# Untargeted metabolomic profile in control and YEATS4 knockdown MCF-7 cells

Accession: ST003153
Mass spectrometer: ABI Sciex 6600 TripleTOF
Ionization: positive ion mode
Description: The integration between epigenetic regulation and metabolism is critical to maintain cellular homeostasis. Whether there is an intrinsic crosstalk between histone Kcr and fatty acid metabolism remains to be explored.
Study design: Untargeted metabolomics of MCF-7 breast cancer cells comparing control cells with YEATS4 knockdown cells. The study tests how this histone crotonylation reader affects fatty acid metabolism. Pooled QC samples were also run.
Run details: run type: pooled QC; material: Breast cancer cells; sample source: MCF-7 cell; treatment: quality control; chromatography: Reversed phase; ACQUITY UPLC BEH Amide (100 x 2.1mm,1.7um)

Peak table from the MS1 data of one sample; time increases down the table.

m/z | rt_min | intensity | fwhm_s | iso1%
808.668 | 5.05 | 6.3e3 | 5 | 42
706.723 | 5.05 | 5.7e3 | 4 | 21
770.717 | 5.05 | 5.4e3 | 6 | 23
289.971 | 5.05 | 5.4e3 | 5 | -
512.742 | 5.05 | 5.2e3 | 7 | 26
370.770 | 5.05 | 4.4e3 | 7 | -
812.639 | 5.05 | 4.4e3 | 9 | 29
764.767 | 5.05 | 4.1e3 | 4 | -
772.702 | 5.05 | 4.1e3 | 5 | -
389.964 | 5.05 | 4.0e3 | 4 | -
586.834 | 5.05 | 3.5e3 | 4 | -
238.922 | 5.05 | 3.4e3 | 4 | -
804.704 | 5.05 | 3.2e3 | 4 | -
910.614 | 5.05 | 3.2e3 | 6 | 37
566.731 | 5.05 | 2.9e3 | 6 | -
964.704 | 5.05 | 2.9e3 | 4 | -
711.684 | 5.05 | 2.6e3 | 4 | -
1006.626 | 5.05 | 2.5e3 | 5 | -
388.876 | 5.05 | 2.4e3 | 4 | -
868.696 | 5.05 | 2.4e3 | 5 | -
864.730 | 5.05 | 2.2e3 | 4 | -
709.700 | 5.05 | 2.2e3 | 4 | -
1062.677 | 5.05 | 2.1e3 | 4 | -
316.933 | 5.05 | 2.1e3 | 4 | -
872.655 | 5.05 | 2.1e3 | 8 | 33
375.950 | 5.05 | 2.1e3 | 3 | -
870.678 | 5.05 | 1.9e3 | 6 | 45
660.709 | 5.05 | 1.9e3 | 5 | -
571.787 | 5.05 | 1.9e3 | 5 | -
642.724 | 5.05 | 1.9e3 | 6 | -
789.696 | 5.05 | 1.9e3 | 4 | -
758.688 | 5.05 | 1.8e3 | 4 | -
593.727 | 5.05 | 1.8e3 | 4 | -
811.644 | 5.05 | 1.8e3 | 4 | -
761.664 | 5.05 | 1.6e3 | 4 | -
643.711 | 5.05 | 1.6e3 | 5 | -
840.669 | 5.05 | 1.6e3 | 4 | -
760.670 | 5.05 | 1.6e3 | 6 | -
1166.603 | 5.05 | 1.6e3 | 6 | -
743.676 | 5.05 | 1.6e3 | 6 | -
909.628 | 5.05 | 1.5e3 | 4 | -
848.615 | 5.05 | 1.5e3 | 6 | -
292.893 | 5.06 | 1.5e4 | 5 | -
428.812 | 5.06 | 1.3e4 | 6 | -
626.849 | 5.06 | 1.0e4 | 4 | 16
666.787 | 5.06 | 9.8e3 | 4 | -
608.741 | 5.06 | 7.7e3 | 5 | 28
486.856 | 5.06 | 7.2e3 | 5 | -
584.837 | 5.06 | 6.5e3 | 4 | -
768.734 | 5.06 | 6.5e3 | 4 | 26
672.729 | 5.06 | 6.3e3 | 7 | 19
766.749 | 5.06 | 5.7e3 | 5 | -
96.930 | 5.06 | 5.2e3 | 9 | -
624.773 | 5.06 | 3.9e3 | 4 | -
336.903 | 5.06 | 3.6e3 | 3 | -
488.854 | 5.06 | 3.4e3 | 4 | -
908.641 | 5.06 | 3.3e3 | 4 | -
630.811 | 5.06 | 3.2e3 | 6 | -
966.681 | 5.06 | 3.1e3 | 4 | -
611.722 | 5.06 | 3.1e3 | 4 | -
968.661 | 5.06 | 2.7e3 | 4 | 31
904.671 | 5.06 | 2.6e3 | 5 | -
866.717 | 5.06 | 2.5e3 | 4 | -
632.789 | 5.06 | 2.4e3 | 6 | -
722.755 | 5.06 | 2.3e3 | 4 | -
962.713 | 5.06 | 2.3e3 | 4 | -
613.704 | 5.06 | 2.3e3 | 6 | -
1066.641 | 5.06 | 2.2e3 | 5 | -
196.001 | 5.06 | 2.2e3 | 6 | -
740.704 | 5.06 | 2.1e3 | 4 | -
661.699 | 5.06 | 2.1e3 | 4 | -
1008.591 | 5.06 | 2.1e3 | 6 | 46
218.950 | 5.06 | 2.0e3 | 6 | -
662.693 | 5.06 | 2.0e3 | 5 | -
691.713 | 5.06 | 1.9e3 | 4 | -
1104.607 | 5.06 | 1.9e3 | 5 | -
741.695 | 5.06 | 1.8e3 | 4 | -
692.706 | 5.06 | 1.8e3 | 4 | -
659.720 | 5.06 | 1.8e3 | 3 | -
748.643 | 5.06 | 1.8e3 | 8 | -
562.726 | 5.06 | 1.8e3 | 3 | -
690.720 | 5.06 | 1.7e3 | 4 | -
680.681 | 5.06 | 1.7e3 | 8 | -
1102.621 | 5.06 | 1.7e3 | 4 | -
738.725 | 5.06 | 1.6e3 | 3 | -
634.767 | 5.06 | 1.6e3 | 7 | -
590.760 | 5.06 | 1.6e3 | 4 | -
759.681 | 5.06 | 1.6e3 | 4 | -
669.772 | 5.06 | 1.5e3 | 4 | -
791.284 | 5.07 | 1.6e4 | 2 | -
889.262 | 5.07 | 1.1e4 | 2 | -
572.766 | 5.07 | 1.1e4 | 6 | 12
617.385 | 5.07 | 1.0e4 | 4 | 32
731.256 | 5.07 | 6.0e3 | 3 | -
712.675 | 5.07 | 4.1e3 | 5 | -
906.647 | 5.07 | 2.9e3 | 6 | -
550.698 | 5.07 | 2.9e3 | 9 | -
468.748 | 5.07 | 2.4e3 | 8 | -
970.641 | 5.07 | 2.3e3 | 6 | -
912.596 | 5.07 | 2.1e3 | 8 | 44
